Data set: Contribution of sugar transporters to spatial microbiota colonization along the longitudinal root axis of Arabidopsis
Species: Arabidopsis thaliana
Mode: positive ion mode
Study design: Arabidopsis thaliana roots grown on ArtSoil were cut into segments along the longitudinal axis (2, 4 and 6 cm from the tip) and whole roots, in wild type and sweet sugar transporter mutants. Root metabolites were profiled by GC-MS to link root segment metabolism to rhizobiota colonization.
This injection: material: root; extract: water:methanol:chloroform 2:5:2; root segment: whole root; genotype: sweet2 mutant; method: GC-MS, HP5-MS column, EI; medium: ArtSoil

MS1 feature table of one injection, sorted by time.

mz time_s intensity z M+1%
435.2 875 6.7e3 1 33
169.0 875 5.0e3 - -
361.1 875 4.6e3 1 32
271.0 875 4.2e3 - -
197.0 875 3.1e3 - -
208.0 875 2.9e3 - -
273.1 875 2.7e3 - -
177.0 875 2.6e3 - -
466.2 875 2.5e3 - -
204.1 876 2.2e4 - -
259.1 876 1.3e4 - -
231.1 876 7.5e3 - -
285.0 876 4.5e3 - -
135.0 876 4.0e3 - -
141.0 876 3.8e3 - -
113.0 876 3.7e3 - -
145.0 876 3.6e3 - -
118.0 876 3.6e3 - -
119.0 876 3.4e3 - -
241.0 876 3.2e3 - -
86.9 876 2.7e3 - -
232.0 876 2.7e3 - -
227.1 876 2.7e3 - -
161.0 876 2.5e3 - -
299.1 876 2.3e3 - -
317.1 876 2.1e4 - -
72.1 876 1.9e4 - -
202.1 876 1.9e4 - -
132.0 876 1.6e4 - -
116.0 876 1.5e4 - -
101.0 876 1.5e4 - -
159.0 876 1.4e4 - -
99.0 876 1.3e4 - -
102.0 876 1.2e4 - -
158.0 876 1.1e4 - -
143.0 876 1.1e4 - -
246.1 876 1.1e4 - -
242.1 876 1.1e4 - -
203.1 876 1.1e4 - -
115.0 876 9.6e3 - -
215.1 876 9.2e3 - -
260.1 876 8.5e3 - -
186.1 876 7.5e3 - -
86.0 876 7.3e3 - -
302.1 876 7.3e3 - -
315.1 876 7.2e3 - -
303.1 876 7.1e3 - -
175.1 876 7.0e3 - -
257.1 876 6.9e3 - -
84.0 876 6.2e3 - -
200.0 876 6.0e3 - -
160.0 876 4.9e3 - -
155.0 876 4.4e3 - -
216.1 876 4.3e3 - -
85.0 876 4.2e3 - -
228.0 876 4.1e3 - -
144.0 876 3.7e3 - -
213.0 876 3.4e3 - -
304.1 876 3.3e3 - -
185.0 876 3.3e3 - -
156.0 876 3.3e3 - -
286.0 876 2.6e3 - -
445.2 876 2.5e3 - -
128.0 876 2.3e3 - -
318.1 876 9.8e3 - -
288.1 876 9.1e3 - -
329.1 876 5.8e3 - -
314.1 876 5.6e3 - -
70.0 876 5.1e3 - -
289.1 876 4.6e3 - -
199.0 876 4.5e3 - -
114.0 876 3.8e3 - -
198.0 876 3.8e3 - -
214.1 876 3.7e3 - -
71.0 876 3.1e3 - -
341.1 876 2.9e3 - -
176.0 876 2.7e3 - -
61.0 876 2.4e3 - -
264.1 877 2.5e3 - -
505.2 878 2.2e3 1 31
428.2 879 2.1e4 1 41
403.2 879 6.6e3 1 40
503.3 879 6.5e3 1 51
236.0 881 3.2e3 - -
303.1 881 2.8e3 - -
435.1 881 2.6e3 1 44
361.1 881 2.2e3 - -
345.1 881 3.8e3 - -
379.2 882 3.5e3 1 36
257.0 882 2.3e3 - -
295.1 882 1.5e4 1 25
146.1 882 9.5e3 - -
169.0 882 6.8e3 - -
203.1 882 1.2e4 - -
377.2 882 9.3e3 1 33
290.1 882 5.4e3 - -
287.1 882 4.2e3 1 24
271.1 882 4.0e3 - -
317.1 882 3.5e3 - -
178.0 882 3.4e3 - -
87.0 882 3.3e3 - -
185.0 882 2.3e3 - -
188.1 883 8.5e3 - -
221.1 885 1.7e4 1 25
190.1 885 1.6e4 - -
143.0 885 1.3e4 - -
234.1 885 1.2e4 1 28
232.1 885 1.2e4 - -
244.1 885 1.1e4 - -
173.0 885 7.8e3 - -
186.1 885 6.9e3 - -
215.0 885 6.8e3 - -
142.0 885 6.7e3 - -
276.1 885 6.2e3 - -
135.0 885 6.0e3 - -
116.0 885 6.0e3 - -
344.1 885 5.8e3 - -
245.1 885 5.6e3 - -
247.1 885 4.9e3 - -
256.1 885 4.5e3 - -
265.1 885 4.5e3 1 28
270.1 885 4.1e3 - -
242.1 885 4.0e3 - -
259.1 885 3.5e3 - -
82.0 885 3.1e3 - -
432.2 885 2.9e3 - -
334.1 885 2.8e3 - -
240.0 885 2.7e3 - -
465.2 885 2.5e3 - -
274.1 885 2.0e4 - -
262.1 885 2.0e4 1 29
216.1 885 1.8e4 - -
233.1 885 1.8e4 - -
201.1 885 1.8e4 - -
163.0 885 1.5e4 1 19
365.2 885 1.2e4 - -
306.1 885 1.2e4 - -
101.0 885 1.1e4 - -
246.1 885 1.0e4 - -
300.1 885 1.0e4 1 32
177.1 885 9.6e3 1 22
278.1 885 9.2e3 - -
376.2 885 8.7e3 - -
269.1 885 8.2e3 - -
102.0 885 7.8e3 - -
114.0 885 7.8e3 - -
275.1 885 7.4e3 - -
332.1 885 7.3e3 - -
210.0 885 6.8e3 1 22
145.0 885 6.4e3 - -
202.1 885 6.3e3 - -
83.0 885 6.3e3 - -
466.2 885 6.0e3 1 37
115.0 885 5.9e3 - -
366.1 885 5.6e3 1 34
333.1 885 5.1e3 - -
132.0 885 5.1e3 - -
464.2 885 5.0e3 - -
279.1 885 4.9e3 1 31
302.1 885 4.5e3 - -
358.1 885 4.0e3 - -
268.1 885 3.5e3 - -
422.2 885 3.4e3 1 42
113.0 885 3.4e3 - -
304.1 885 3.2e3 - -
260.1 885 3.2e3 - -
187.0 885 3.0e3 - -
330.1 885 2.8e3 - -
209.0 885 2.8e3 - -
144.0 885 2.8e3 - -
448.2 885 2.5e3 - -
141.0 885 2.4e3 - -
67.0 885 2.3e3 - -
85.0 885 2.3e3 - -
374.1 885 9.4e3 1 35
343.1 885 8.0e3 - -
172.1 885 7.4e3 - -
390.2 885 3.4e3 - -
170.0 885 2.9e3 - -
152.0 885 2.3e3 - -
86.0 888 9.3e3 - -
202.0 888 5.8e3 - -
214.1 888 5.2e3 - -
419.2 888 3.2e3 1 44
272.1 888 2.8e3 - -
200.1 888 1.5e4 - -
100.0 888 1.4e4 - -
228.1 888 1.2e4 - -
434.3 888 9.8e3 1 45
329.1 888 7.3e3 - -
146.1 888 6.1e3 - -
88.0 888 5.2e3 - -
273.1 888 4.5e3 - -
330.1 888 4.1e3 - -
112.1 888 3.8e3 - -
151.1 888 3.5e3 - -
140.0 888 7.2e3 - -
188.1 889 1.1e4 - -
518.3 889 7.4e3 1 53
403.2 889 3.4e3 - -
